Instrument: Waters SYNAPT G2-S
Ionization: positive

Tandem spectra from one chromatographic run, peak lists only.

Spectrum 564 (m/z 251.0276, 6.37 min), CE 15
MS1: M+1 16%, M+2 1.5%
103.013	212
119.039	281
121.057	320
123.068	198
127.001	320
128.010	854
129.021	241
130.018	247
132.849	236
132.854	517
135.148	297
135.931	221
139.058	229
141.014	999
143.028	465
145.047	404
153.009	280
155.023	402
157.038	465
159.053	343
169.034	252
171.047	404
176.986	198
181.014	221
185.059	708
196.986	244
211.065	249
213.071	229

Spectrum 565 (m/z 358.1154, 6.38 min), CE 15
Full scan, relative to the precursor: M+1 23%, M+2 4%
115.007	206
116.011	270
119.040	349
123.087	238
137.082	230
144.046	190
145.041	349
159.016	214
168.002	182
168.837	198
198.942	230
200.964	190
209.906	261
219.988	373
226.944	484
227.013	309
230.947	254
240.001	285
243.931	349
282.944	650
298.947	262
310.383	896
328.945	373
329.941	404
330.074	182
341.059	452
342.025	222
358.117	999

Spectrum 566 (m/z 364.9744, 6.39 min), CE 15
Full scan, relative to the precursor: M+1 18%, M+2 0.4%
113.930	578
114.922	437
121.987	401
130.038	531
132.024	406
155.890	359
162.940	421
166.031	406
177.000	812
178.956	453
184.048	359
186.965	375
196.779	375
202.986	999
203.127	546
209.056	421
217.779	453
217.979	624
224.806	453
245.940	421
248.927	495
253.033	375
288.042	562
300.019	546
317.981	468
324.951	500
325.088	375
348.081	437

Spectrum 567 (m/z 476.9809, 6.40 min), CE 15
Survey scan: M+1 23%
105.026	320
113.896	320
123.908	553
132.037	319
138.983	427
144.959	310
157.995	320
186.067	398
195.061	299
196.967	330
199.931	359
206.962	340
230.055	495
232.085	320
239.087	281
245.899	349
257.060	301
260.941	281
264.165	369
264.998	291
267.021	310
283.128	999
293.716	446
301.035	301
302.052	407
306.672	359
417.148	291
454.653	378

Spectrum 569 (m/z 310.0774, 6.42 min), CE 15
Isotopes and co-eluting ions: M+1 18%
108.002	607
109.058	211
111.000	257
116.012	257
123.068	246
123.154	142
126.999	269
129.027	211
131.030	353
144.045	603
145.006	184
145.045	180
151.053	161
153.064	154
153.999	269
155.950	211
156.015	999
157.018	165
172.989	165
173.992	234
209.786	230
229.287	142
232.268	142
245.004	292
269.326	169
282.144	872
285.831	142
310.080	357

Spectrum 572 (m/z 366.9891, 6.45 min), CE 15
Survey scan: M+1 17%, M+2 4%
105.030	321
108.985	321
117.024	392
118.029	464
147.059	345
158.045	297
164.991	535
165.039	392
165.945	345
173.945	321
190.941	428
192.021	571
199.070	500
202.933	345
202.987	540
202.992	635
245.033	380
257.025	999
263.077	297
264.949	392
270.865	369
280.997	440
281.949	309
288.042	321
306.037	404
312.931	309
327.063	321
359.771	380

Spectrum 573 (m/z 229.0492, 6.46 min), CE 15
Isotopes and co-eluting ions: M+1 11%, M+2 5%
117.025	230
124.917	455
126.999	397
130.024	250
141.013	397
145.007	206
147.028	279
149.001	220
152.960	382
155.026	441
159.053	206
160.028	279
165.003	338
187.001	999
189.056	235
194.900	353

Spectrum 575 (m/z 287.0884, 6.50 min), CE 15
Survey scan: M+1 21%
105.029	269
107.045	160
115.009	129
117.024	121
119.040	393
131.034	283
141.015	224
142.021	142
143.032	141
145.009	259
147.024	317
155.026	122
157.039	179
159.020	170
159.055	160
161.033	231
167.016	135
173.028	150
175.044	156
177.023	122
187.038	264
199.071	177
229.070	586
251.082	217
269.084	519
270.085	168
280.344	182
287.088	999

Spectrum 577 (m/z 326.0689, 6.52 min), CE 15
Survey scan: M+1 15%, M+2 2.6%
102.016	245
115.008	124
118.971	120
123.032	105
135.023	124
157.039	179
165.026	323
171.051	120
171.789	109
172.053	89
173.030	280
177.022	105
178.961	113
184.034	350
193.027	97
205.073	167
210.992	113
217.018	159
218.984	105
219.091	97
228.005	109
232.928	109
245.036	136
245.048	93
248.962	136
256.062	89
292.972	93
310.756	999

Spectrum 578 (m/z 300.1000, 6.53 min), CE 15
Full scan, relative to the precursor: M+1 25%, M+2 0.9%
103.036	74
117.022	46
119.040	46
123.069	381
129.019	30
140.980	78
144.046	999
157.040	37
157.992	46
159.076	94
162.051	55
169.035	40
186.039	31
221.014	47
225.110	48
226.037	32
241.056	47
243.065	788
244.069	207
245.000	56

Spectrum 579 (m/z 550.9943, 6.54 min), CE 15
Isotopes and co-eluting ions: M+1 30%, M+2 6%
102.961	314
117.026	275
140.958	183
163.016	170
184.944	157
186.931	245
195.992	209
203.964	170
219.951	183
248.007	170
253.040	294
258.054	281
259.869	164
274.989	164
297.006	327
304.993	170
313.983	334
357.015	157
357.068	164
373.078	229
375.028	255
375.063	999
375.076	363
376.033	556
377.057	222
469.012	196
509.002	164
523.805	183

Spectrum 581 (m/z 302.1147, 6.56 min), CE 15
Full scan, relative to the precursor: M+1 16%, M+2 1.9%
105.027	63
109.885	58
113.948	63
123.069	63
124.976	66
137.023	72
143.030	80
144.042	63
144.047	86
149.004	68
157.133	68
158.983	74
159.019	113
159.075	54
168.081	54
181.941	77
186.040	68
188.193	65
199.039	59
213.960	62
223.205	95
224.026	62
224.910	80
228.202	74
230.038	59
243.065	390
246.049	120
302.116	999

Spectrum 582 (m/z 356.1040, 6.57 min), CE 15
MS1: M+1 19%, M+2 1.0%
107.045	428
128.970	190
129.017	238
135.064	999
145.013	326
147.056	272
152.055	210
156.933	231
164.901	211
171.050	170
188.966	353
189.952	197
191.996	360
192.978	197
207.965	177
213.067	238
232.023	217
232.270	184
236.988	299
256.995	347
272.059	190
274.988	184
275.039	550
297.247	184
308.979	184
309.137	204
312.944	279
356.103	858

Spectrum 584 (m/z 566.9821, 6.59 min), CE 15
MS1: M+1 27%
184.970	255
229.031	291
230.029	52
230.036	31
234.912	31
242.992	69
277.751	80
360.933	62
378.005	118
378.011	51
391.020	999
392.021	364
393.017	30
393.032	52
566.983	307

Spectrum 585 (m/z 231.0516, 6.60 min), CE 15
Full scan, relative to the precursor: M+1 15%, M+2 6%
108.963	210
114.914	203
115.010	169
115.923	349
117.022	214
119.037	170
119.042	999
128.014	221
130.024	169
132.855	214
133.852	292
134.049	315
134.841	191
142.021	315
148.062	225
148.967	214
149.996	180
150.983	203
159.044	225
160.994	248
164.837	169
168.859	169
175.042	189
184.993	169
210.891	236
210.966	158
217.037	225

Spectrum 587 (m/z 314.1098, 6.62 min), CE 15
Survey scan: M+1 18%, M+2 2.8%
103.015	357
105.031	212
110.871	291
111.037	218
113.096	206
128.012	212
144.044	272
145.051	188
147.059	224
159.056	310
161.068	406
162.922	321
171.018	254
174.917	200
183.008	206
188.924	266
191.856	309
205.116	212
206.873	206
214.835	194
226.245	236
231.991	363
248.852	188
255.062	999
269.040	236
270.002	224
288.358	224
314.108	778

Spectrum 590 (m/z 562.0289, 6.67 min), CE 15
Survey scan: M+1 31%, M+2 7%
127.007	420
161.133	879
195.008	719
195.035	380
215.037	619
215.097	679
216.968	460
217.113	619
221.003	380
226.031	420
227.118	380
260.045	819
302.110	480
307.063	559
343.120	519
353.066	999
361.025	599
370.236	400
372.259	440
381.173	460
387.210	579
389.267	539
391.099	579
486.921	400
490.230	400
529.279	460
545.220	500
547.766	420

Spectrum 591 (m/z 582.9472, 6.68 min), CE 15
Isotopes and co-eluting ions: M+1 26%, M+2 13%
130.065	357
163.954	514
179.106	385
225.022	542
225.157	542
240.060	414
259.139	414
267.040	471
270.035	357
289.055	371
355.261	871
355.273	357
355.325	528
356.260	528
361.169	646
363.172	342
365.947	671
369.199	514
373.273	442
387.134	757
397.217	999
407.156	442
409.192	357
467.083	485
474.203	428
494.794	400
530.305	428
556.072	442

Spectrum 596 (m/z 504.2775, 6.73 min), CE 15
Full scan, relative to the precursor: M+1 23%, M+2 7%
105.073	41
117.066	33
135.081	40
141.054	49
142.080	33
180.099	30
199.020	55
199.100	53
247.943	34
262.949	58
311.200	46
325.053	49
328.193	36
329.172	999
329.208	68
330.175	167
330.196	36
331.185	32
331.229	48
362.767	44
365.205	32
394.790	33
405.309	140
466.962	30
475.168	34
504.283	59

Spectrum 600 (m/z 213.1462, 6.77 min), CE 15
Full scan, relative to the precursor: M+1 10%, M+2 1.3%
100.926	349
100.956	651
103.942	627
121.100	697
123.063	441
141.070	743
143.062	395
145.078	999
146.090	720
153.070	976
157.102	651
164.925	372
169.988	488
181.056	488
184.101	674
190.164	465
190.893	372
204.929	651

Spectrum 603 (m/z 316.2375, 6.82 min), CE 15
110.900	129
128.064	129
135.117	129
143.076	122
144.101	208
145.101	185
148.988	135
160.007	155
165.073	208
168.092	155
170.100	135
181.088	105
192.110	999
195.119	96
196.122	129
199.118	122
207.113	129
209.133	267
210.942	129
221.132	125
223.137	92
228.121	175
229.100	92
229.124	125
257.180	151
259.100	178
263.180	195
277.196	148

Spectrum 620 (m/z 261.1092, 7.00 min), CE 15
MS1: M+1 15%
105.073	313
107.086	999
120.083	376
120.095	605
131.919	417
132.904	605
133.064	626
134.909	292
145.016	480
149.926	480
151.921	814
156.096	752
159.120	626
161.095	814
179.144	313
181.051	605
189.159	374
191.105	397
193.023	564
197.137	856
205.160	919
209.059	710
212.041	397
219.177	397
221.067	397
224.129	459
244.210	313
250.167	480

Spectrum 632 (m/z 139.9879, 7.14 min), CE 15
105.493	881
114.259	999
128.063	999

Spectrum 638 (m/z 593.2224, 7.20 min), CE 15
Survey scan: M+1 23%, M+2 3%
116.980	135
161.128	268
161.133	999
174.980	270
189.092	163
219.100	142
287.097	333
290.067	163
301.147	156
302.012	184
319.079	220
329.145	163
333.401	206
344.164	163
361.103	184
362.094	348
363.096	369
365.156	305
401.233	156
419.310	170
430.067	142
448.994	369
456.262	142
460.163	170
552.601	163
574.058	220
575.793	156
578.638	191

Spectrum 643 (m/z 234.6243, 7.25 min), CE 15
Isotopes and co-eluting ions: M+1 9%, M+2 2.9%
120.087	536
127.027	512
130.924	390
131.082	366
143.043	999
149.909	634
175.921	390
189.078	366
190.015	463
190.091	609
206.087	828
228.033	536

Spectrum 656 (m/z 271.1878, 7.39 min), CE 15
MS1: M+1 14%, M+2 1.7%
119.086	585
126.069	366
129.070	511
132.903	999
133.980	560
150.916	487
155.860	366
156.998	634
165.059	487
173.133	634
185.066	366
188.009	341
189.024	439
190.940	366
194.995	487
226.998	484
228.041	414
255.209	975
271.190	877

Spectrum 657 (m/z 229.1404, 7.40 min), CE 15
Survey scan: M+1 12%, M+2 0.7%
112.994	288
115.052	327
150.945	276
156.980	586
169.101	431
179.087	276
180.073	448
213.103	379
215.152	362
216.066	413
229.143	999

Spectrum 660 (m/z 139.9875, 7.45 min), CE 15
100.953	198
116.427	120
130.485	999
138.055	184

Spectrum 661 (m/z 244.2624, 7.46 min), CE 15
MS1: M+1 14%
117.070	856
118.976	571
133.061	485
148.085	428
159.007	571
159.115	885
188.092	400
191.000	999
209.077	400
231.111	628

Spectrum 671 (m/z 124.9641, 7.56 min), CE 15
104.042	469
106.254	306
115.590	999
117.190	367
117.697	816
117.757	408
122.389	836
